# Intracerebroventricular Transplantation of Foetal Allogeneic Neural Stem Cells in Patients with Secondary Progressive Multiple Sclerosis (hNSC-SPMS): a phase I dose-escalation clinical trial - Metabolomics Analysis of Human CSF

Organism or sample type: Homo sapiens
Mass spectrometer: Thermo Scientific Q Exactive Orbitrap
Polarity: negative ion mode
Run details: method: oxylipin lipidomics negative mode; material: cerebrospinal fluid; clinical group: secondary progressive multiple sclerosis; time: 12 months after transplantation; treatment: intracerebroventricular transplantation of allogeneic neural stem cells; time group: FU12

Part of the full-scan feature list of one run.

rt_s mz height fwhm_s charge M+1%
264 152.967 1.8e5 2 - -
264 136.972 1.4e5 2 - -
264 193.035 1.4e5 2 - -
264 212.045 1.0e5 2 - -
264 301.005 1.0e5 2 - -
264 393.105 8.3e4 3 - -
264 153.002 2.9e5 2 - -
264 179.019 1.7e5 3 - -
264 358.993 1.2e5 3 - -
264 633.037 1.0e5 3 1 48
264 151.987 9.7e4 3 - -
264 411.019 9.2e4 3 - -
264 233.015 8.8e4 3 - -
264 213.025 5.9e4 3 - -
264 447.081 5.7e4 5 - -
265 378.276 1.2e5 4 - -
265 488.022 9.1e4 3 - -
265 130.040 8.8e4 16 - -
265 221.154 1.8e5 3 - -
265 422.190 1.5e5 52 - -
265 593.122 7.8e4 8 - -
265 132.975 6.4e4 3 - -
265 141.066 4.1e4 3 - -
265 224.031 2.5e5 5 - -
265 379.156 2.3e5 4 1 21
265 143.070 8.0e4 4 - -
265 349.236 7.2e4 2 - -
265 137.071 6.6e4 3 - -
265 449.254 6.3e4 2 - -
265 199.133 5.5e4 23 - -
265 255.197 5.3e4 3 - -
266 327.254 3.4e5 2 1 25
266 164.588 5.3e4 2 - -
266 250.145 1.2e5 2 - -
266 532.020 9.2e4 5 - -
266 171.102 8.3e4 24 - -
266 213.149 7.7e4 23 - -
266 369.127 6.6e4 2 - -
266 131.070 6.2e4 3 - -
266 121.039 6.1e4 2 - -
